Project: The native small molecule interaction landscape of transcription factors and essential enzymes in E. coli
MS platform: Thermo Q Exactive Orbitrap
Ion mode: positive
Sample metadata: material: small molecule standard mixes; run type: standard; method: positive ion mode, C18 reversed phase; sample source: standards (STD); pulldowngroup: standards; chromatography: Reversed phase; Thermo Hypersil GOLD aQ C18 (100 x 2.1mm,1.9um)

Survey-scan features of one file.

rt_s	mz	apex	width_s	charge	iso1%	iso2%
56	323.001	3.9e5	5	-	-	-
59	343.023	1.1e6	6	1	11	-
59	430.997	5.9e5	6	1	14	-
59	327.050	5.5e5	6	-	-	-
59	252.991	5.1e5	6	-	-	-
59	442.948	3.7e5	6	1	17	-
59	285.066	3.5e5	6	-	-	-
61	322.886	1.5e6	70	-	-	-
62	236.977	8.6e5	83	-	-	-
62	294.891	4.0e5	58	-	-	-
62	251.951	3.8e5	95	-	-	-
63	354.858	6.4e5	95	-	-	-
64	216.043	9.0e5	6	1	9	31
66	230.959	1.2e6	8	-	-	-
66	219.008	5.0e5	8	-	-	-
67	312.902	3.9e5	73	-	-	-
68	328.946	7.1e5	53	1	7	-
68	354.912	3.9e5	97	-	-	-
68	237.935	3.9e5	63	-	-	-
69	222.961	2.2e6	57	-	-	-
69	252.922	8.9e5	90	-	-	-
69	198.985	6.8e5	98	-	-	-
70	468.817	3.6e5	62	-	-	-
74	224.928	5.7e6	96	-	-	-
74	368.892	2.2e6	72	-	-	-
74	340.897	2.1e6	76	-	-	-
74	189.001	1.4e6	95	-	-	-
74	440.822	5.5e5	81	1	10	-
74	452.772	4.1e5	95	-	-	-
75	352.847	1.5e6	96	-	-	-
75	372.869	4.2e5	93	1	9	-
76	397.845	7.3e5	83	1	13	-
77	267.897	3.6e5	96	-	-	-
79	227.066	1.4e6	6	1	10	-
98	232.975	5.5e5	6	-	-	-
105	302.905	9.4e5	118	1	8	-
110	352.075	6.8e5	5	1	19	-
115	248.968	3.7e5	145	-	-	-
118	206.045	1.2e6	13	1	10	-
119	208.883	5.0e5	147	-	-	-
120	264.873	5.0e6	163	1	5	1
121	238.943	2.9e6	138	-	-	-
121	282.884	2.4e6	146	-	-	-
121	203.016	1.6e6	138	-	-	-
124	281.912	6.2e5	145	-	-	-
125	262.878	6.3e5	157	-	-	-
132	386.910	1.4e6	5	1	14	-
132	208.954	1.1e6	5	-	-	-
132	346.964	6.1e5	5	-	-	-
132	360.980	5.3e5	5	-	-	-
133	273.006	3.0e6	5	1	10	-
133	261.055	1.6e6	5	1	11	-
133	250.964	1.1e6	5	-	-	-
133	271.039	7.9e5	5	-	-	-
133	151.039	7.5e5	5	-	-	-
133	243.045	7.1e5	5	-	-	-
133	254.995	6.9e5	6	-	-	-
133	222.969	6.8e5	6	-	-	-
133	243.018	6.4e5	5	-	-	-
133	286.985	5.8e5	5	-	-	-
133	368.900	4.9e5	4	-	-	-
133	300.983	4.7e5	5	-	-	-
133	169.050	4.4e5	5	-	-	-
133	271.012	3.8e5	5	-	-	-
134	375.017	5.5e5	4	-	-	-
135	252.980	5.2e6	5	1	10	2
135	174.055	2.8e6	16	1	11	-
135	245.060	1.6e6	5	1	10	-
135	224.985	1.4e6	5	1	7	-
135	370.915	1.2e6	5	1	14	-
135	255.045	1.0e6	5	1	10	-
135	273.055	6.8e5	5	-	-	-
135	345.006	6.7e5	4	-	-	-
135	330.970	6.5e5	5	-	-	-
135	237.007	5.6e5	5	-	-	-
135	213.034	5.0e5	5	-	-	-
135	359.022	4.9e5	4	-	-	-
135	259.076	4.8e5	5	-	-	-
135	344.985	4.8e5	5	-	-	-
135	352.905	4.8e5	5	-	-	-
135	312.959	4.1e5	5	-	-	-
135	239.000	3.8e5	5	-	-	-
135	347.071	3.5e5	3	-	-	-
136	242.995	2.6e6	5	1	8	-
136	356.899	9.3e5	6	1	12	-
136	231.045	8.6e5	5	1	9	-
136	241.029	7.7e5	6	1	11	-
136	316.954	4.2e5	6	-	-	-
139	266.959	7.3e5	26	1	10	-
141	294.006	2.5e6	6	1	12	-
141	268.076	6.8e5	6	1	12	-
141	393.931	5.1e5	5	-	-	-
141	210.071	3.5e5	5	1	16	-
144	183.062	3.5e5	48	-	-	-
145	270.990	1.2e6	6	1	8	-
145	384.894	3.7e5	6	1	15	-
145	259.040	3.6e5	6	-	-	-
148	266.995	3.2e6	5	1	10	3
148	241.065	6.2e5	5	-	-	-
148	384.930	5.8e5	4	1	16	-
148	251.023	3.9e5	4	-	-	-
148	354.969	3.5e5	5	-	-	-
149	403.048	5.0e5	4	-	-	-
150	165.055	3.2e7	5	1	10	1
150	282.990	1.5e7	5	1	11	2
150	183.065	1.1e7	5	1	10	-
150	267.018	2.6e6	5	1	11	-
150	243.044	2.2e6	5	1	9	-
150	205.047	1.5e6	5	1	9	-
150	400.925	1.5e6	5	1	15	-
150	388.975	1.5e6	5	1	13	-
150	285.028	1.4e6	5	1	11	-
150	419.042	1.2e6	4	1	20	-
150	280.995	9.6e5	5	-	-	-
150	271.039	9.0e5	5	-	-	-
150	299.034	7.0e5	5	1	12	-
150	314.008	4.7e5	5	-	-	-
150	402.990	4.6e5	5	1	18	-
150	361.004	3.8e5	5	-	-	-
150	375.053	3.8e5	4	-	-	-
150	321.022	3.5e5	5	-	-	-
151	252.959	5.2e5	112	-	-	-
156	246.969	2.5e6	5	1	11	-
156	382.915	2.2e6	5	1	14	-
156	218.974	1.7e6	5	1	9	-
156	257.060	1.7e6	5	1	11	-
156	365.011	1.5e6	4	1	21	-
156	251.000	1.3e6	5	1	10	-
156	364.905	1.2e6	5	1	13	-
156	239.023	9.1e5	5	1	9	-
156	383.022	8.2e5	4	-	-	-
156	239.050	7.1e5	5	-	-	-
156	401.032	6.9e5	4	-	-	-
156	296.989	6.7e5	5	-	-	-
156	342.970	6.5e5	5	1	12	-
156	267.045	6.5e5	5	-	-	-
156	202.979	5.9e5	5	-	-	-
156	221.012	5.4e5	5	-	-	-
156	264.980	5.1e5	5	-	-	-
156	482.947	4.5e5	3	-	-	-
156	232.990	4.2e5	5	-	-	-
156	402.937	4.2e5	5	-	-	-
156	366.943	4.2e5	5	-	-	-
156	385.086	3.6e5	3	-	-	-
157	269.011	4.0e6	6	1	10	4
157	415.048	1.1e6	4	-	-	-
157	356.985	9.5e5	6	1	13	-
157	283.027	7.9e5	5	1	12	-
157	271.076	5.4e5	5	1	12	-
158	297.006	5.3e6	4	1	12	-
158	396.931	1.1e6	5	1	16	-
158	253.039	6.5e5	5	1	13	-
158	299.071	5.1e5	4	-	-	-
158	179.070	4.8e5	5	-	-	-
158	289.087	4.2e5	4	-	-	-
164	177.055	8.8e6	5	1	10	-
164	299.022	2.9e6	5	1	12	3
164	276.980	2.4e6	5	1	11	-
164	195.065	1.9e6	5	1	11	-
164	412.926	1.8e6	5	1	16	-
164	287.071	1.4e6	5	1	12	-
164	248.985	1.0e6	5	-	-	-
164	297.028	7.6e5	5	1	11	-
164	313.001	7.5e5	5	-	-	-
164	269.034	7.4e5	5	1	12	-
164	394.915	7.0e5	5	1	15	-
164	281.011	6.8e5	5	1	11	-
164	234.969	6.3e5	5	-	-	-
164	443.043	5.4e5	4	-	-	-
164	232.990	5.3e5	5	-	-	-
164	386.996	5.2e5	5	-	-	-
164	326.999	4.9e5	5	-	-	-
164	297.055	4.5e5	5	-	-	-
164	251.023	4.3e5	5	-	-	-
164	294.990	4.3e5	5	-	-	-
164	269.060	4.2e5	5	-	-	-
164	372.980	4.1e5	5	-	-	-
164	425.032	4.1e5	3	-	-	-
164	426.942	3.9e5	5	-	-	-
165	313.037	5.1e5	5	-	-	-
165	217.032	4.9e5	106	-	-	-
165	296.899	4.2e5	88	-	-	-
166	278.889	5.7e5	126	-	-	-
166	183.062	3.7e5	53	-	-	-
170	247.027	1.0e6	7	1	8	-
170	261.043	4.3e5	7	1	9	-
177	264.980	3.0e6	5	1	11	4
177	246.969	3.0e6	5	1	10	-
177	202.979	1.2e6	5	1	8	-
177	249.007	8.9e5	5	-	-	-
177	218.974	5.3e5	5	-	-	-
177	230.997	4.8e5	5	-	-	-
177	220.990	4.8e5	5	-	-	-
177	239.050	4.6e5	5	-	-	-
177	278.995	4.3e5	5	-	-	-
179	229.086	1.4e7	4	1	16	1
179	228.078	2.7e6	6	-	-	-
179	519.087	3.9e5	4	1	31	43
179	211.076	3.8e5	4	-	-	-
179	329.011	3.7e5	4	-	-	-
181	227.000	6.9e6	5	1	8	-
181	208.990	2.0e6	5	1	8	-
181	340.905	1.7e6	5	1	11	-
181	241.016	1.2e6	6	1	9	-
181	225.034	6.6e5	6	1	10	-
181	197.012	6.3e5	5	-	-	-
181	215.050	6.2e5	5	-	-	-
181	179.002	5.8e5	5	-	-	-
181	322.894	5.7e5	5	-	-	-
181	197.039	5.4e5	5	-	-	-
181	317.011	5.3e5	4	-	-	-
181	254.977	4.8e5	5	-	-	-
181	314.974	4.7e5	5	-	-	-
181	212.985	4.5e5	6	-	-	-
181	225.005	4.3e5	5	-	-	-
181	324.932	3.5e5	6	-	-	-
182	343.027	1.2e6	4	1	18	-
183	266.995	8.6e6	5	1	11	1
183	384.931	1.4e6	5	1	15	-
183	251.023	1.3e6	5	1	11	-
183	387.053	1.3e6	4	-	-	-
183	239.000	1.2e6	6	1	8	-
183	223.005	8.5e5	5	-	-	-
183	253.016	8.1e5	5	-	-	-
183	259.076	7.2e5	5	1	11	-
183	265.000	5.6e5	5	-	-	-
183	287.071	5.2e5	5	-	-	-
183	269.060	4.8e5	5	-	-	-
183	273.091	4.4e5	5	-	-	-
183	248.985	3.8e5	5	-	-	-
185	609.182	9.3e6	4	1	31	8
185	663.101	1.8e6	4	1	32	11
185	301.071	6.6e5	4	1	16	-
185	389.032	5.7e5	6	1	18	-
186	446.164	1.3e6	98	-	-	-
187	254.995	4.8e6	7	1	9	2
187	210.969	1.2e6	7	1	7	-
187	243.045	1.1e6	7	1	11	-
187	240.980	9.6e5	7	1	9	-
187	273.006	9.0e5	7	1	9	-
187	386.910	8.6e5	8	1	14	-
187	300.983	3.9e5	7	-	-	-
187	258.990	3.7e5	8	-	-	-
187	224.985	3.7e5	7	-	-	-
188	268.975	5.0e5	7	1	8	-
193	343.013	6.2e6	5	1	15	-
193	465.050	4.2e5	4	-	-	-
193	327.040	3.9e5	5	-	-	-
193	341.018	3.7e5	5	-	-	-
194	243.088	8.1e6	5	1	13	2
194	261.042	3.0e6	5	1	10	-
194	275.058	1.1e6	5	1	11	-
194	360.967	4.9e5	5	-	-	-
194	245.070	4.5e5	5	-	-	-
194	485.112	4.1e5	4	-	-	-
195	430.940	1.1e6	5	1	17	39
195	530.865	3.8e5	6	1	21	40
195	247.978	3.7e5	4	-	-	-
197	242.284	1.2e6	7	1	18	-
199	445.161	5.2e6	102	-	-	-
199	164.985	4.4e5	118	-	-	-
200	595.266	5.7e5	5	1	32	-
200	441.067	3.9e5	10	1	22	-
204	211.028	5.5e5	5	-	-	-
205	241.016	5.2e6	5	1	9	-
205	223.005	1.5e6	5	1	9	-
205	354.920	1.2e6	5	1	13	-
205	255.031	1.0e6	5	1	10	-
205	336.909	3.8e5	5	-	-	-
205	193.017	3.8e5	5	-	-	-
206	271.180	9.8e6	39	1	19	-
206	335.021	4.4e5	7	1	17	-
207	385.048	1.7e6	5	1	22	-
207	443.068	1.7e6	4	1	26	-
207	345.102	1.3e6	5	1	19	-
207	431.035	5.3e5	5	1	28	-
207	225.102	4.1e5	5	-	-	-
208	165.070	4.8e7	6	1	14	6
208	353.022	3.0e7	5	1	18	1
208	182.096	1.2e7	8	1	14	1
208	253.097	1.2e7	5	1	16	1
208	166.078	5.4e6	6	-	-	-
208	337.049	3.4e6	5	1	18	46
208	371.032	2.5e6	5	1	18	-
208	351.026	1.9e6	5	1	15	-
208	605.111	1.8e6	4	1	35	-
208	355.060	1.4e6	5	1	16	46
208	470.957	9.9e5	5	1	19	-
208	342.993	9.7e5	5	1	15	29
208	325.027	9.4e5	5	1	14	-
208	309.032	8.6e5	5	1	15	-
208	151.054	6.4e5	6	-	-	-
208	452.945	6.0e5	5	1	26	-
208	359.118	5.5e5	5	-	-	-
208	577.116	4.1e5	4	-	-	-
208	339.082	3.7e5	4	-	-	-
209	167.085	1.6e8	6	1	15	1
209	256.169	7.5e7	6	1	19	2
209	152.062	2.0e7	6	1	16	1
209	246.862	1.4e6	11	1	5	-
209	168.057	4.6e5	7	1	14	-
209	183.080	3.7e5	7	1	16	-
213	275.057	1.2e6	5	1	10	-
213	289.073	7.5e5	6	1	12	-
216	261.024	4.0e5	7	-	-	-
219	342.264	2.7e6	6	1	22	3
223	241.204	4.8e5	36	-	-	-
226	225.091	1.5e6	4	1	16	-
227	651.796	8.1e6	5	1	16	-
227	288.159	1.1e6	5	1	20	-
228	363.052	3.9e6	6	1	18	3
228	625.275	7.3e5	6	1	41	-
228	252.243	6.7e5	6	1	14	-
228	331.114	5.8e5	6	1	19	-
228	381.062	5.6e5	4	1	22	-
228	319.062	3.5e5	5	-	-	-
229	609.280	3.1e8	6	1	36	8
229	354.090	6.5e6	18	1	19	4
229	607.264	3.4e6	6	1	64	-
229	594.256	6.8e5	6	1	43	-
230	579.269	3.5e6	5	1	38	9
230	289.073	6.6e5	5	-	-	-
231	877.353	9.0e5	4	-	-	-
231	246.862	8.4e5	12	-	-	-
232	269.080	2.6e8	5	1	17	2
232	369.005	2.0e7	5	1	19	2
232	291.062	8.6e6	6	1	18	2
232	559.136	3.3e6	5	1	35	7
232	353.033	2.2e6	5	1	15	9
232	599.075	1.3e6	5	1	37	52
232	367.010	1.2e6	5	1	15	-
232	358.976	1.2e6	5	1	24	31
232	637.078	1.1e6	4	1	48	-
232	231.379	9.4e5	5	-	-	-
232	296.040	9.1e5	4	-	-	-
232	514.935	8.5e5	5	1	17	-
232	325.015	6.6e5	4	-	-	-
232	627.049	6.0e5	3	-	-	-
232	410.008	4.0e5	5	1	31	-
232	337.055	3.9e5	5	-	-	-
233	635.295	7.8e5	5	1	43	10
234	323.057	3.7e5	6	-	-	-
235	226.180	5.6e5	5	-	-	-
236	158.154	1.3e6	5	1	11	-
238	449.089	1.8e6	5	1	23	5
238	417.152	5.7e5	5	1	24	-
238	395.170	4.6e5	5	1	19	-
238	412.196	4.2e5	5	1	19	-
239	225.091	8.2e7	5	1	16	1
239	325.016	1.2e7	5	1	18	1
239	247.073	2.5e6	5	1	15	-
239	343.026	2.4e6	5	1	19	-
239	549.099	1.6e6	4	1	34	-
239	207.080	1.2e6	5	1	16	-
239	327.054	1.1e6	5	1	15	-
239	357.042	1.1e6	5	1	19	-
239	179.085	8.7e5	5	1	13	-
239	323.020	7.9e5	5	-	-	-
239	309.043	7.1e5	5	1	18	-
239	281.026	7.0e5	5	-	-	-
239	539.071	6.0e5	4	-	-	-
239	415.232	5.7e5	6	1	25	-
239	314.987	5.6e5	5	-	-	-
239	470.946	5.5e5	5	1	22	-
239	487.162	4.5e5	6	1	22	-
239	178.078	4.1e5	5	-	-	-
242	272.128	1.1e7	5	1	17	1
242	201.055	3.9e5	5	-	-	-
243	777.695	1.1e7	5	1	17	2
243	265.097	2.4e6	5	1	16	-
243	303.089	7.8e5	5	1	14	-
243	245.175	5.0e5	5	-	-	-
243	172.039	3.8e5	4	-	-	-
245	249.078	2.6e6	4	1	10	-
245	246.243	1.4e6	6	1	15	-
245	329.201	8.7e5	10	1	24	-
245	263.094	8.4e5	4	-	-	-
245	231.068	3.6e5	4	-	-	-
246	283.097	3.5e6	5	1	18	-
246	436.234	6.9e5	6	1	25	-
246	408.228	3.5e5	5	-	-	-
247	285.076	6.9e7	5	1	17	2
247	371.021	5.4e6	5	1	20	-
247	307.057	1.3e6	5	1	20	-
247	369.027	5.5e5	5	-	-	-
247	357.005	4.6e5	5	1	21	-
247	385.000	4.1e5	5	-	-	-
248	255.065	4.3e7	5	1	16	1
248	341.011	4.7e6	5	1	19	-
248	562.034	1.1e6	5	1	54	-
248	326.995	9.5e5	5	1	18	12
248	592.045	7.5e5	4	-	-	-
248	593.051	6.4e5	4	1	33	-
248	389.032	4.6e5	5	-	-	-
249	311.185	8.5e6	5	1	19	2
249	333.167	2.2e6	5	1	19	-
249	202.216	1.9e6	6	1	12	-
249	209.117	1.4e6	5	1	13	-
249	383.115	1.0e6	5	1	17	-
249	371.115	9.4e5	5	1	18	-
